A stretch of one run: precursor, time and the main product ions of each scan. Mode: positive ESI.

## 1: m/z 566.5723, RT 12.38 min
105.0699 | 4; 287.2328 | 5; 494.4671 | 5; 495.4778 | 4; 496.4880 | 12; 498.4952 | 5; 546.4784 | 5; 563.5319 | 12; 564.5475 | 32; 566.5640 | 100

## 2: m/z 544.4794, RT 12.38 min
105.0690 | 29; 267.2567 | 14; 454.4374 | 15; 500.5137 | 15; 540.5486 | 22; 541.4885 | 14; 541.5520 | 100; 542.4963 | 43; 542.5560 | 83; 544.4872 | 79

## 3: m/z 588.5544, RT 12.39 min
105.0711 | 7; 484.4885 | 3; 516.4554 | 4; 518.4704 | 3; 520.4503 | 3; 585.5198 | 15; 585.6065 | 32; 586.5344 | 100; 586.6094 | 24; 588.5480 | 53

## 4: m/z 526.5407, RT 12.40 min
270.2808 | 1; 454.4406 | 12; 455.4409 | 5; 456.4557 | 13; 457.4629 | 6; 458.4671 | 2; 459.4743 | 1; 510.4857 | 1; 524.5187 | 60; 526.5341 | 100

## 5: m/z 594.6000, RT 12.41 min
432.4278 | 6; 456.4542 | 6; 522.4916 | 6; 524.5179 | 7; 525.5264 | 7; 591.5615 | 33; 592.4245 | 6; 592.4806 | 12; 592.5711 | 62; 594.5934 | 100

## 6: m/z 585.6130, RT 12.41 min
105.0691 | 16; 480.4603 | 5; 482.4707 | 6; 518.4635 | 6; 530.4664 | 6; 582.5907 | 19; 583.4747 | 5; 583.5146 | 9; 583.5924 | 86; 585.6059 | 100

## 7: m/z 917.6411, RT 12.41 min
311.1234 | 13; 333.0972 | 22; 394.3505 | 22; 805.5013 | 12; 857.6214 | 18; 914.5934 | 39; 914.6801 | 15; 915.5996 | 24; 915.6922 | 19; 917.6326 | 100

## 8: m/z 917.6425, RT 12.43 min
146.1203 | 12; 249.1121 | 12; 311.1173 | 12; 745.4864 | 13; 914.5968 | 43; 914.6669 | 31; 914.7342 | 14; 914.8068 | 11; 915.5938 | 18; 917.6299 | 100

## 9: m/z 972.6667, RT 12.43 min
376.1962 | 13; 493.2861 | 16; 537.2521 | 49; 538.2543 | 26; 650.3651 | 32; 651.3688 | 16; 817.5385 | 13; 969.6887 | 13; 970.5781 | 12; 972.6564 | 100

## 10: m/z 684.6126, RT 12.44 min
105.0700 | 15; 144.0784 | 7; 160.0752 | 7; 641.6077 | 7; 681.4140 | 7; 681.6060 | 70; 682.3815 | 9; 682.6037 | 76; 682.6977 | 7; 684.6031 | 100

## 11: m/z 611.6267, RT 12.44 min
105.0693 | 23; 466.4091 | 8; 544.4491 | 14; 546.4692 | 13; 592.6013 | 10; 608.5195 | 23; 608.6008 | 28; 609.5237 | 23; 609.6044 | 38; 611.6210 | 100

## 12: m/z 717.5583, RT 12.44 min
302.1329 | 10; 394.3443 | 13; 607.3458 | 13; 713.5807 | 14; 713.6355 | 14; 714.5552 | 10; 714.6342 | 33; 715.4952 | 13; 715.6263 | 29; 717.5510 | 100

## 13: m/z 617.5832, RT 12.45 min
105.0689 | 14; 264.2694 | 11; 544.4502 | 5; 546.4653 | 16; 547.4711 | 5; 604.6028 | 7; 614.5611 | 60; 615.4476 | 5; 615.5660 | 58; 617.5764 | 100

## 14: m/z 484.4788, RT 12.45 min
200.1975 | 15; 266.2831 | 20; 284.2951 | 41; 285.2967 | 9; 466.4619 | 100; 467.4633 | 44; 468.4708 | 11; 481.2661 | 10; 482.2589 | 14; 484.4758 | 79

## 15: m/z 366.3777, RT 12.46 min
97.1030 | 27; 107.0854 | 35; 123.0417 | 25; 135.1142 | 24; 149.1332 | 25; 226.2173 | 22; 254.2413 | 30; 265.2547 | 23; 282.2788 | 23; 349.3463 | 100

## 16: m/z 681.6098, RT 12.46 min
105.0713 | 9; 160.0785 | 10; 340.3568 | 27; 341.3632 | 10; 465.3380 | 8; 538.5330 | 11; 677.5672 | 19; 678.5768 | 68; 679.5907 | 100; 681.6033 | 98

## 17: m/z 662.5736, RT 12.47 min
105.0701 | 6; 324.1450 | 5; 440.2224 | 3; 552.3563 | 6; 658.5826 | 5; 659.5421 | 6; 659.5978 | 14; 660.5519 | 40; 660.5935 | 17; 662.5668 | 100

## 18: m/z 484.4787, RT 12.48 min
111.1170 | 11; 200.1999 | 19; 228.2320 | 11; 284.2949 | 31; 285.2986 | 14; 302.3091 | 16; 448.4499 | 11; 466.4627 | 100; 467.4665 | 34; 484.4738 | 79

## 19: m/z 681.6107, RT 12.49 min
105.0709 | 6; 144.0802 | 6; 160.0769 | 13; 340.3553 | 6; 538.5336 | 6; 677.5523 | 7; 677.5977 | 11; 678.5649 | 41; 679.5876 | 86; 681.6027 | 100

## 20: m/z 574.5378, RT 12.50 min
105.0699 | 7; 266.2801 | 7; 504.4564 | 13; 506.3330 | 7; 554.5135 | 6; 571.4344 | 10; 571.5054 | 14; 571.5950 | 21; 572.5204 | 84; 574.5341 | 100

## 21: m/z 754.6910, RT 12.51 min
257.2255 | 12; 274.2506 | 16; 574.5212 | 13; 736.5740 | 16; 737.5782 | 11; 750.6306 | 18; 751.5781 | 20; 751.6526 | 30; 752.6656 | 74; 754.6816 | 100

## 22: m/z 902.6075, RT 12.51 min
303.1251 | 22; 342.1694 | 20; 349.1302 | 31; 406.1903 | 20; 627.2416 | 18; 733.4055 | 17; 899.6622 | 22; 900.5787 | 29; 900.6550 | 16; 902.5969 | 100

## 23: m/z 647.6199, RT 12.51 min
105.0694 | 6; 262.2527 | 6; 264.2670 | 7; 290.2845 | 14; 469.3462 | 5; 630.6140 | 18; 631.6228 | 8; 644.5890 | 35; 645.6057 | 100; 647.6185 | 31

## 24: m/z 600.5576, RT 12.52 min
105.0699 | 3; 496.4911 | 1; 530.4700 | 7; 531.4728 | 3; 532.4864 | 5; 533.4871 | 2; 597.5239 | 1; 598.5350 | 17; 598.6074 | 3; 600.5499 | 100

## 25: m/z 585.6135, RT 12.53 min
105.0691 | 24; 109.0990 | 5; 482.4648 | 6; 512.5099 | 5; 515.5278 | 7; 582.5178 | 6; 582.5920 | 29; 583.5222 | 9; 583.5941 | 60; 585.6066 | 100

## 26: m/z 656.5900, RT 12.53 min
105.0710 | 9; 118.0646 | 14; 144.0791 | 12; 160.0755 | 43; 456.4524 | 6; 510.5036 | 9; 653.5695 | 99; 654.4779 | 8; 654.5835 | 100; 656.5877 | 93

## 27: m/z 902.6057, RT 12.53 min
331.1101 | 47; 349.1281 | 100; 388.1745 | 75; 627.2347 | 65; 842.5719 | 87; 845.5388 | 74; 899.6688 | 47; 900.5779 | 80; 900.6772 | 64; 900.7367 | 72

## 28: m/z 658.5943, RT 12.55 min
105.0704 | 32; 118.0645 | 10; 160.0770 | 29; 454.4435 | 10; 456.4472 | 12; 512.5212 | 11; 654.5897 | 13; 655.5852 | 92; 656.5830 | 100; 658.5903 | 96

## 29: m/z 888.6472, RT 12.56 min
392.1686 | 11; 549.2565 | 10; 609.2714 | 21; 610.2757 | 10; 885.6423 | 9; 885.7047 | 9; 885.7468 | 9; 886.7043 | 11; 886.7745 | 10; 888.6409 | 100

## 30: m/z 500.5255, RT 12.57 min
428.4247 | 5; 429.4355 | 2; 430.4429 | 13; 431.4431 | 5; 432.4445 | 1; 497.4137 | 1; 497.4984 | 2; 498.4236 | 1; 498.5040 | 19; 500.5206 | 100

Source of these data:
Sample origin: Cyanobacteria
Instrument: maXis
Preparation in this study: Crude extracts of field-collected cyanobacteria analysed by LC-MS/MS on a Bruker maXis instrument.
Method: maXis LC-MS/MS
Material: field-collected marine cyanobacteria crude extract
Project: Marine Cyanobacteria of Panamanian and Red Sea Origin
